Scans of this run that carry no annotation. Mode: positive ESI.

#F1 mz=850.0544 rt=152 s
productMz <- c(156.989, 208.958, 254.966, 317.938, 339.934, 431.950, 451.954, 543.961, 563.948, 563.991, 675.981, 807.995, 808.994, 850.042)
relInt <- c(5, 6, 5, 6, 7, 6, 7, 9, 6, 8, 20, 100, 18, 49)

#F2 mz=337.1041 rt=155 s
productMz <- c(156.141, 166.090, 171.072, 174.065, 176.117, 177.099, 199.093, 219.106, 251.158, 266.053, 267.157, 312.128, 319.104, 319.166)
relInt <- c(32, 100, 35, 49, 73, 84, 59, 50, 91, 75, 41, 51, 53, 92)

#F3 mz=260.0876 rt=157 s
productMz <- c(95.049, 145.099, 149.099, 177.087, 198.957, 243.123, 260.087)
relInt <- c(23, 16, 18, 22, 22, 25, 100)

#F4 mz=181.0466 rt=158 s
productMz <- c(97.023, 99.045, 111.044, 158.963, 165.137, 171.070, 177.977, 181.047)
relInt <- c(10, 9, 11, 12, 10, 10, 7, 100)

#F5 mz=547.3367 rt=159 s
productMz <- c(89.066, 120.084, 133.088, 177.115, 221.140, 265.159, 284.153, 285.130, 291.129, 309.189, 373.228, 503.304, 522.869, 547.333)
relInt <- c(6, 6, 30, 34, 14, 6, 5, 8, 5, 17, 6, 6, 7, 100)

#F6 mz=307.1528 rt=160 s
productMz <- c(133.091, 135.110, 173.084, 193.014, 195.029, 209.120, 263.098, 273.162, 284.021, 285.052, 289.117, 289.138, 303.159, 307.156)
relInt <- c(18, 12, 18, 13, 22, 14, 16, 16, 15, 10, 12, 11, 10, 100)

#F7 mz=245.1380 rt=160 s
productMz <- c(97.104, 126.096, 181.943, 189.109, 209.049, 209.120, 210.121, 245.140)
relInt <- c(17, 16, 20, 9, 20, 28, 7, 100)

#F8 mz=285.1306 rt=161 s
productMz <- c(95.082, 115.079, 135.118, 168.097, 177.105, 183.113, 198.179, 243.239, 261.249, 264.020, 266.144, 283.148, 283.222, 285.130)
relInt <- c(16, 13, 14, 10, 9, 9, 10, 20, 7, 8, 9, 8, 9, 100)

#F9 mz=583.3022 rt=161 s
productMz <- c(174.060, 226.086, 226.129, 243.108, 249.111, 267.157, 281.146, 305.165, 319.963, 339.177, 407.171, 496.168, 525.292, 580.324)
relInt <- c(19, 30, 34, 20, 33, 55, 26, 22, 32, 24, 20, 27, 100, 21)

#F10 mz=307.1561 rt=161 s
productMz <- c(107.086, 109.069, 186.071, 189.122, 197.050, 206.176, 233.175, 290.197, 303.184, 305.160)
relInt <- c(60, 56, 49, 100, 39, 49, 57, 47, 100, 69)

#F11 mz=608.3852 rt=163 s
productMz <- c(133.087, 221.141, 267.159, 293.190, 304.148, 339.216, 363.138, 395.084, 496.312, 591.360, 592.361, 593.367, 605.220, 608.391)
relInt <- c(19, 10, 5, 4, 4, 4, 4, 4, 4, 32, 21, 5, 4, 100)

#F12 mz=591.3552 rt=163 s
productMz <- c(89.062, 133.085, 177.112, 221.137, 267.162, 283.179, 291.154, 309.229, 331.228, 335.187, 337.107, 338.213, 378.269, 445.132)
relInt <- c(44, 100, 80, 50, 19, 22, 18, 17, 17, 20, 20, 18, 18, 21)

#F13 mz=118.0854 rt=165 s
productMz <- c(117.089, 117.888, 118.086, 118.432)
relInt <- c(18, 4, 100, 13)

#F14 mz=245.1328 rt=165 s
productMz <- c(83.052, 125.105, 151.115, 155.054, 171.796, 189.101, 191.102, 199.978, 209.166, 221.167, 227.128, 227.207, 227.242)
relInt <- c(38, 22, 8, 21, 5, 46, 32, 44, 24, 17, 100, 25, 6)

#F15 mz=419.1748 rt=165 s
productMz <- c(133.074, 167.074, 173.059, 205.087, 217.082, 235.087, 248.092, 265.076, 265.117, 330.106, 383.158, 401.178, 401.215, 402.158)
relInt <- c(20, 39, 60, 100, 34, 32, 21, 65, 63, 24, 25, 48, 21, 23)

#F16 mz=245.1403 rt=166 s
productMz <- c(87.046, 93.979, 97.098, 116.947, 125.090, 149.092, 187.175, 189.118, 227.099, 227.131, 228.140, 245.140)
relInt <- c(5, 9, 12, 3, 7, 10, 9, 19, 9, 35, 7, 100)

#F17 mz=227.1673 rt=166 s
productMz <- c(91.060, 99.081, 119.083, 123.075, 125.093, 151.108, 153.086, 190.871, 191.099, 209.151, 209.191)
relInt <- c(23, 10, 18, 50, 7, 14, 3, 8, 12, 100, 10)

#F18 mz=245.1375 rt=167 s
productMz <- c(97.097, 125.104, 126.099, 171.821, 185.026, 189.114, 202.073, 209.132, 227.105, 227.149, 228.147, 228.235)
relInt <- c(45, 44, 31, 21, 28, 67, 100, 36, 75, 41, 42, 43)

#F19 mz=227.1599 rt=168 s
productMz <- c(99.044, 143.907, 170.968, 186.017, 191.147, 192.181, 200.133, 209.152, 209.181, 209.903, 210.162, 227.160)
relInt <- c(49, 48, 46, 76, 56, 34, 32, 100, 49, 16, 47, 83)

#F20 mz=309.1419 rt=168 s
productMz <- c(95.082, 135.083, 135.118, 162.973, 167.077, 168.078, 177.011, 211.076, 237.089, 241.018, 269.285, 291.096, 307.150, 309.140)
relInt <- c(48, 53, 66, 48, 60, 60, 55, 100, 43, 48, 40, 62, 73, 59)

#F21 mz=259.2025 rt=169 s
productMz <- c(88.043, 130.047, 160.133, 164.929, 167.097, 180.118, 185.165, 202.051, 207.144, 213.157, 237.031, 242.187, 257.244, 259.201)
relInt <- c(8, 12, 70, 9, 8, 10, 26, 9, 8, 13, 7, 10, 16, 100)

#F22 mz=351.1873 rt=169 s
productMz <- c(103.047, 123.014, 173.084, 188.098, 209.004, 235.090, 254.164, 290.170, 291.107, 301.174, 318.140, 323.269, 349.153, 349.187)
relInt <- c(78, 50, 100, 67, 77, 51, 69, 64, 50, 56, 61, 54, 50, 54)

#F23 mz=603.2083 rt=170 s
productMz <- c(182.064, 185.055, 267.182, 291.175, 307.125, 323.880, 340.222, 350.908, 363.051, 433.127, 439.150, 440.102, 440.202, 469.146)
relInt <- c(87, 69, 83, 73, 82, 100, 87, 100, 77, 89, 98, 77, 71, 70)

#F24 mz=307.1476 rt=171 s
productMz <- c(158.089, 159.057, 165.141, 214.864, 230.105, 231.165, 243.136, 244.083, 254.065, 273.178, 287.143, 289.037, 305.159, 307.145)
relInt <- c(9, 10, 11, 8, 8, 13, 7, 14, 9, 8, 9, 10, 7, 100)

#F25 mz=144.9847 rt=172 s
productMz <- c(121.970, 122.025, 131.960)
relInt <- c(100, 12, 27)

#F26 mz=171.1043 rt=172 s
productMz <- c(81.064, 83.095, 85.055, 97.094, 97.113, 101.092, 107.104, 125.069, 125.090, 135.090, 143.116, 153.084, 153.108)
relInt <- c(16, 18, 19, 44, 57, 17, 17, 36, 100, 11, 11, 13, 21)

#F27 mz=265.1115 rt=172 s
productMz <- c(121.115, 163.119, 190.074, 197.127, 203.094, 205.106, 209.122, 221.161, 229.147, 247.180, 249.114, 250.173, 263.202)
relInt <- c(80, 82, 67, 48, 94, 43, 100, 56, 49, 54, 72, 70, 57)

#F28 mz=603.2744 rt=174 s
productMz <- c(183.122, 189.051, 211.091, 227.057, 236.814, 245.067, 263.082, 359.162, 413.263, 415.158, 416.157, 417.164, 513.195, 603.279)
relInt <- c(13, 15, 21, 46, 11, 23, 33, 11, 12, 100, 33, 15, 11, 18)

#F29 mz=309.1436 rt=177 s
productMz <- c(95.092, 121.108, 160.089, 173.002, 179.125, 211.196, 263.111, 277.091, 291.085, 291.139, 292.146, 293.152, 307.166, 307.228)
relInt <- c(13, 8, 10, 8, 9, 14, 10, 8, 11, 100, 31, 10, 15, 9)

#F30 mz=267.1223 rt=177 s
productMz <- c(96.039, 166.088, 167.138, 173.080, 209.109, 226.210, 227.193, 249.114, 249.150, 249.214, 250.146, 261.984, 265.231, 267.119)
relInt <- c(13, 14, 13, 12, 18, 11, 10, 18, 33, 13, 16, 13, 11, 100)

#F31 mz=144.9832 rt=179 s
productMz <- c(84.959, 103.956, 121.967, 123.970, 131.962, 144.981)
relInt <- c(7, 19, 100, 7, 17, 90)

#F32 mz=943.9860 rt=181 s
productMz <- c(245.109, 246.116, 339.180, 354.066, 411.117, 420.182, 425.100, 432.136, 435.248, 549.151, 626.088, 800.161, 848.323, 943.994)
relInt <- c(15, 19, 13, 11, 11, 13, 13, 12, 14, 14, 10, 11, 11, 100)

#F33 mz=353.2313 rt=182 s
productMz <- c(173.091, 251.005, 256.165, 256.999, 275.162, 313.057, 317.198, 319.003, 319.154, 335.225, 351.177, 351.216, 351.260, 353.228)
relInt <- c(7, 6, 5, 5, 7, 10, 5, 6, 5, 10, 20, 12, 6, 100)

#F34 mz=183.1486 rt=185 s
productMz <- c(97.969, 113.964, 125.063, 141.956, 156.135, 157.139, 159.967, 160.967, 161.102, 161.971, 179.108, 183.151)
relInt <- c(16, 43, 16, 22, 19, 23, 100, 24, 41, 19, 23, 52)

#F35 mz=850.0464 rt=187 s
productMz <- c(675.981, 807.999, 809.002, 810.007, 850.045)
relInt <- c(3, 100, 14, 2, 73)

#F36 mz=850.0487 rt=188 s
productMz <- c(248.914, 299.928, 302.881, 344.935, 355.117, 402.163, 431.964, 451.953, 452.943, 655.964, 675.980, 808.001, 809.004, 850.055)
relInt <- c(7, 5, 5, 7, 6, 7, 10, 8, 7, 7, 20, 100, 21, 47)

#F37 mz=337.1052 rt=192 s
productMz <- c(120.080, 172.948, 176.067, 219.016, 222.074, 225.112, 273.098, 291.117, 292.124, 303.192, 311.192, 317.053, 335.176, 337.102)
relInt <- c(4, 5, 6, 5, 5, 5, 5, 4, 4, 4, 8, 6, 15, 100)

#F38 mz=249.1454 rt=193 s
productMz <- c(131.963, 131.980, 153.056, 155.104, 187.091, 190.106)
relInt <- c(63, 100, 95, 97, 89, 74)

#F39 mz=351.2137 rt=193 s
productMz <- c(123.080, 126.063, 184.076, 208.095, 220.139, 235.094, 235.108, 293.140, 328.158, 333.293, 334.160, 349.164, 349.193, 351.215)
relInt <- c(3, 3, 4, 3, 3, 6, 4, 5, 5, 4, 4, 3, 9, 100)

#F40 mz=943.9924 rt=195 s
productMz <- c(251.137, 325.051, 343.127, 357.979, 360.113, 364.180, 368.973, 425.918, 431.087, 481.221, 615.154, 699.351, 900.462, 943.987)
relInt <- c(6, 5, 11, 7, 5, 5, 5, 10, 6, 6, 6, 6, 6, 100)

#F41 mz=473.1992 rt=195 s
productMz <- c(107.095, 123.042, 207.058, 217.048, 234.153, 241.148, 285.100, 305.152, 339.165, 374.873, 411.007, 457.153, 471.087, 473.195)
relInt <- c(30, 28, 30, 35, 24, 32, 30, 39, 41, 27, 31, 38, 40, 100)

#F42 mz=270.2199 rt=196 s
productMz <- c(91.056, 141.131, 153.053, 153.132, 164.148, 178.173, 181.160, 192.996, 199.163, 205.199, 211.205, 227.213, 229.220, 270.222)
relInt <- c(28, 21, 22, 22, 21, 24, 22, 24, 22, 31, 21, 69, 100, 25)

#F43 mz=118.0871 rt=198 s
productMz <- c(80.936, 118.086)
relInt <- c(4, 100)

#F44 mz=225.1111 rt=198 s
productMz <- c(95.080, 160.976, 168.031, 170.958, 179.113, 183.925, 201.931, 225.111)
relInt <- c(12, 11, 12, 13, 14, 13, 10, 100)

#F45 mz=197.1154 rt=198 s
productMz <- c(107.071, 109.954, 117.070, 123.084, 140.045, 160.087, 169.086, 186.023, 197.113)
relInt <- c(7, 5, 21, 19, 33, 14, 15, 18, 100)

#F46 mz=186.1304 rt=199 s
productMz <- c(99.972, 113.059, 123.970, 135.989, 145.106, 145.817, 146.102, 163.069, 163.114, 167.074, 167.101, 170.056, 181.124, 181.957)
relInt <- c(20, 21, 23, 23, 16, 4, 16, 19, 100, 21, 15, 17, 33, 22)

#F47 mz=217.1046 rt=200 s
productMz <- c(89.024, 117.089, 152.081, 183.090, 217.102)
relInt <- c(5, 27, 23, 23, 100)

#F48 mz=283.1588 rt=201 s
productMz <- c(85.100, 95.048, 111.077, 115.073, 123.081, 150.102, 207.215, 219.206, 223.131, 243.232, 247.232, 265.143, 265.250, 283.157)
relInt <- c(21, 16, 18, 18, 19, 19, 16, 14, 100, 22, 16, 14, 42, 44)

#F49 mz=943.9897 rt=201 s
productMz <- c(187.069, 234.941, 283.161, 299.065, 357.189, 369.125, 422.272, 448.066, 507.246, 534.861, 599.337, 619.273, 900.443, 943.996)
relInt <- c(9, 10, 12, 11, 9, 10, 11, 17, 12, 9, 9, 9, 11, 100)

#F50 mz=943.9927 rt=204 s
productMz <- c(177.092, 194.129, 265.101, 297.132, 377.239, 389.046, 402.073, 491.142, 541.149, 554.118, 576.857, 738.608, 897.451, 943.996)
relInt <- c(13, 10, 16, 11, 12, 10, 10, 12, 14, 14, 10, 14, 11, 100)

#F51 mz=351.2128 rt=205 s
productMz <- c(151.097, 167.134, 182.095, 207.141, 211.023, 211.137, 227.131, 253.182, 325.165, 325.199, 336.232, 340.102, 349.198, 351.213)
relInt <- c(5, 4, 7, 8, 5, 6, 6, 6, 6, 6, 6, 5, 31, 100)

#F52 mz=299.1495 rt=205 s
productMz <- c(107.051, 181.134, 181.160, 205.122, 211.071, 239.235, 241.142, 249.181, 257.241, 280.201, 281.152, 281.177, 281.251, 292.995)
relInt <- c(49, 62, 39, 54, 35, 100, 37, 34, 64, 37, 16, 22, 18, 42)

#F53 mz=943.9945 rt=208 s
productMz <- c(159.120, 191.072, 213.018, 243.097, 275.158, 329.117, 373.136, 412.035, 422.144, 441.122, 451.268, 592.293, 874.195, 943.997)
relInt <- c(12, 13, 13, 13, 13, 12, 13, 16, 14, 12, 15, 11, 12, 100)

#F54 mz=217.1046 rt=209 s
productMz <- c(97.989, 172.105, 173.096, 183.101, 187.930, 199.100, 200.132, 217.103)
relInt <- c(23, 12, 13, 26, 29, 22, 14, 100)

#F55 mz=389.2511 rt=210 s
productMz <- c(149.027, 201.149, 235.086, 247.129, 248.091, 260.133, 308.119, 310.238, 327.166, 344.209, 351.116, 373.042, 387.184, 389.253)
relInt <- c(19, 9, 10, 11, 14, 11, 9, 10, 9, 10, 9, 12, 10, 100)

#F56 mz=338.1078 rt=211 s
productMz <- c(181.158, 222.078, 239.170, 258.977, 261.150, 273.189, 277.216, 282.273, 291.115, 297.166, 315.955, 331.206, 335.897, 338.103)
relInt <- c(23, 26, 32, 22, 19, 21, 19, 19, 15, 21, 18, 19, 23, 100)

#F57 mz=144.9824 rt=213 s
productMz <- c(103.952, 121.966, 122.048, 122.151, 131.963, 144.980)
relInt <- c(18, 40, 4, 6, 15, 100)

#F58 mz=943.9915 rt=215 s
productMz <- c(193.093, 204.078, 211.137, 254.098, 262.138, 306.181, 345.114, 369.922, 391.250, 519.086, 669.318, 691.457, 728.679, 943.991)
relInt <- c(9, 7, 13, 7, 8, 7, 7, 7, 8, 7, 10, 7, 7, 100)

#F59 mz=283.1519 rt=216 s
productMz <- c(125.132, 139.111, 147.121, 151.144, 163.020, 181.157, 245.087, 248.236, 265.258, 267.085, 281.127, 281.171, 281.207, 283.149)
relInt <- c(15, 19, 18, 16, 15, 17, 13, 13, 12, 12, 14, 14, 12, 100)

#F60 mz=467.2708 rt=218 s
productMz <- c(110.069, 139.055, 226.115, 251.160, 265.089, 282.020, 307.162, 313.166, 315.161, 317.099, 448.141, 465.255, 465.317, 467.272)
relInt <- c(17, 20, 18, 15, 15, 16, 16, 18, 14, 16, 15, 58, 18, 100)

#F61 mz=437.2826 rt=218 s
productMz <- c(97.099, 121.108, 185.131, 193.060, 206.125, 209.114, 246.089, 309.164, 323.191, 342.103, 350.288, 435.231, 435.274, 437.286)
relInt <- c(10, 11, 19, 14, 13, 13, 10, 12, 13, 12, 10, 19, 36, 100)

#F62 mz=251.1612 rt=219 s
productMz <- c(83.087, 147.115, 178.992, 199.102, 209.009, 219.795, 231.090, 251.162)
relInt <- c(11, 6, 8, 2, 12, 8, 9, 100)

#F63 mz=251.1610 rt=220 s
productMz <- c(120.081, 135.075, 189.094, 190.964, 192.106, 208.982, 209.123, 210.082, 245.102, 251.161)
relInt <- c(8, 3, 6, 6, 3, 4, 7, 3, 5, 100)

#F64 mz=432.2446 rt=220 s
productMz <- c(126.056, 133.088, 171.058, 240.122, 275.148, 289.194, 293.077, 294.218, 307.132, 311.223, 351.203, 353.219, 368.224, 432.238)
relInt <- c(15, 19, 16, 21, 19, 16, 16, 16, 23, 33, 16, 21, 30, 100)

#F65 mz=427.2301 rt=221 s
productMz <- c(109.099, 161.063, 203.069, 221.127, 225.108, 226.110, 240.143, 251.155, 267.158, 283.159, 311.044, 332.158, 411.233, 425.206)
relInt <- c(7, 10, 10, 10, 100, 16, 11, 8, 11, 11, 8, 8, 10, 12)

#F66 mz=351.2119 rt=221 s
productMz <- c(110.035, 121.064, 143.107, 155.114, 157.971, 177.130, 230.144, 249.090, 251.166, 255.093, 305.170, 349.186, 349.211, 351.214)
relInt <- c(13, 13, 14, 15, 15, 12, 14, 17, 14, 16, 13, 15, 20, 100)

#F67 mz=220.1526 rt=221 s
productMz <- c(125.102, 163.072, 177.215, 203.130, 204.135, 204.149)
relInt <- c(19, 17, 7, 100, 5, 6)

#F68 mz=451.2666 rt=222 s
productMz <- c(155.108, 175.075, 177.103, 209.106, 215.115, 224.125, 262.018, 264.107, 267.168, 307.147, 393.207, 448.215, 449.251, 451.262)
relInt <- c(22, 26, 21, 19, 22, 20, 20, 18, 18, 19, 29, 21, 88, 100)

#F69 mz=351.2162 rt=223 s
productMz <- c(105.069, 139.116, 165.131, 204.133, 206.118, 210.156, 219.148, 227.172, 241.042, 275.203, 327.166, 335.274, 335.298, 349.197)
relInt <- c(60, 38, 48, 33, 51, 47, 47, 47, 38, 34, 44, 73, 45, 100)

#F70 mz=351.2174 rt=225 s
productMz <- c(107.088, 123.080, 153.132, 185.043, 223.136, 259.199, 269.104, 277.222, 305.957, 315.156, 333.200, 334.235, 335.193, 349.193)
relInt <- c(34, 37, 33, 39, 35, 39, 44, 36, 36, 37, 54, 56, 50, 100)

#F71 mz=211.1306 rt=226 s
productMz <- c(83.931, 105.037, 109.099, 111.118, 153.087, 153.128, 154.066)
relInt <- c(76, 100, 38, 73, 38, 71, 66)

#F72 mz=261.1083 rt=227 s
productMz <- c(101.057, 168.068, 169.082, 203.028, 259.122)
relInt <- c(18, 46, 97, 100, 70)

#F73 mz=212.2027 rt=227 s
productMz <- c(95.082, 125.987, 149.062, 193.106, 195.117, 197.893)
relInt <- c(58, 100, 49, 77, 72, 52)

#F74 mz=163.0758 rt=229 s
productMz <- c(105.018, 105.036)
relInt <- c(66, 100)

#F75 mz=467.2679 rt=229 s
productMz <- c(222.121, 246.071, 251.124, 252.127, 267.162, 293.212, 304.204, 425.046, 431.191, 449.266, 451.257, 462.261, 465.259, 467.263)
relInt <- c(13, 9, 41, 17, 12, 9, 10, 10, 11, 18, 17, 9, 17, 100)

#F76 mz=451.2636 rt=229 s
productMz <- c(123.085, 167.110, 208.106, 239.136, 277.132, 281.141, 333.163, 335.183, 336.187, 377.203, 393.217, 449.093, 449.251, 451.261)
relInt <- c(16, 14, 11, 9, 13, 13, 11, 43, 16, 11, 27, 12, 26, 100)

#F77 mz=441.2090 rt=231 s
productMz <- c(135.082, 149.131, 157.087, 184.076, 197.080, 211.095, 254.110, 268.042, 292.975, 423.227, 425.321, 439.179, 439.246, 441.211)
relInt <- c(7, 6, 6, 6, 9, 8, 7, 9, 9, 6, 6, 8, 11, 100)

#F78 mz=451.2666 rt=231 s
productMz <- c(132.060, 178.127, 220.106, 225.147, 232.145, 277.218, 279.182, 281.139, 335.182, 351.213, 406.310, 433.263, 449.269, 451.271)
relInt <- c(8, 12, 9, 9, 10, 8, 11, 9, 26, 12, 9, 9, 21, 100)

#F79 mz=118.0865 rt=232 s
productMz <- c(98.952, 118.088)
relInt <- c(12, 100)

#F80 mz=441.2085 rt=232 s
productMz <- c(117.088, 149.100, 177.108, 220.068, 260.135, 265.181, 340.226, 358.152, 372.243, 425.302, 438.255, 439.193, 439.253, 441.205)
relInt <- c(17, 25, 23, 16, 13, 23, 15, 16, 16, 17, 15, 18, 21, 100)

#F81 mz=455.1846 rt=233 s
productMz <- c(90.075, 114.055, 163.109, 183.137, 189.044, 251.084, 251.114, 283.211, 307.151, 370.191, 393.232, 399.262, 435.260, 436.218)
relInt <- c(81, 85, 89, 81, 83, 80, 100, 78, 78, 90, 67, 70, 79, 80)

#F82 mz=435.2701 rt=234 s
productMz <- c(175.090, 193.086, 193.128, 255.064, 261.116, 307.023, 312.062, 327.108, 341.191, 388.078, 401.206, 401.231, 433.234, 435.268)
relInt <- c(8, 7, 9, 9, 12, 8, 8, 8, 8, 8, 14, 9, 13, 100)

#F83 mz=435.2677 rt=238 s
productMz <- c(143.109, 145.103, 177.054, 193.090, 257.032, 328.217, 344.082, 369.228, 375.224, 393.173, 417.265, 421.208, 433.233, 435.273)
relInt <- c(8, 9, 8, 7, 8, 7, 9, 7, 12, 7, 12, 7, 10, 100)

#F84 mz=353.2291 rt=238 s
productMz <- c(107.050, 149.090, 151.113, 156.077, 182.092, 185.117, 215.087, 233.114, 260.092, 307.143, 309.149, 337.200, 351.216, 353.229)
relInt <- c(4, 5, 4, 4, 4, 3, 4, 4, 3, 3, 3, 3, 31, 100)

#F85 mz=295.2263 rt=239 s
productMz <- c(125.102, 127.077, 140.116, 161.132, 182.094, 189.107, 205.083, 209.149, 221.152, 233.130, 235.053, 259.211, 267.186, 295.222)
relInt <- c(53, 55, 42, 41, 41, 44, 43, 44, 48, 58, 53, 62, 46, 100)

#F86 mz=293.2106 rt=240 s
productMz <- c(129.088, 175.153, 189.116, 207.127, 208.209, 215.142, 233.126, 233.146, 239.188, 275.202, 284.149, 291.118, 291.156, 293.214)
relInt <- c(19, 25, 38, 28, 17, 25, 35, 22, 17, 47, 22, 20, 17, 100)

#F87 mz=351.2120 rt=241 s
productMz <- c(111.078, 160.996, 185.070, 185.119, 201.064, 245.180, 250.052, 260.173, 263.124, 264.140, 293.169, 335.181, 349.192, 351.209)
relInt <- c(18, 22, 26, 20, 24, 19, 17, 20, 17, 24, 32, 25, 22, 100)

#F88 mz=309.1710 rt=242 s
productMz <- c(95.085, 99.079, 153.123, 162.097, 168.107, 189.109, 247.175, 261.191, 263.113, 265.170, 279.192, 305.134, 307.105, 307.196)
relInt <- c(49, 69, 42, 45, 57, 58, 44, 48, 52, 41, 47, 100, 43, 90)

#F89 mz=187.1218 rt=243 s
productMz <- c(133.097, 159.105, 171.057, 181.951, 181.974, 187.122)
relInt <- c(22, 30, 12, 17, 22, 100)

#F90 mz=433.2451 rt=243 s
productMz <- c(125.094, 164.118, 172.104, 183.061, 189.113, 195.086, 217.152, 227.127, 228.135, 245.140, 246.140, 397.216, 415.231, 416.231)
relInt <- c(7, 6, 5, 5, 12, 5, 5, 41, 6, 100, 13, 19, 52, 7)

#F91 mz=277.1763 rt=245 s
productMz <- c(91.061, 125.097, 149.026, 155.017, 155.089, 179.070, 200.196, 205.085, 217.145, 218.108, 218.150, 219.146, 239.126, 260.092)
relInt <- c(9, 11, 9, 4, 12, 7, 6, 7, 100, 7, 9, 9, 5, 8)

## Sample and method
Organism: Homo sapiens
MS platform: maXis
Preparation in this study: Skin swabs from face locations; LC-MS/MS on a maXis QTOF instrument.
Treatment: Colgate facial cleanser
Material: facial skin swab
Time: day 14, 84 hours after use
Data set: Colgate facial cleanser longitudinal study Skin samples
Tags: Facial cleanser, skin, temporal
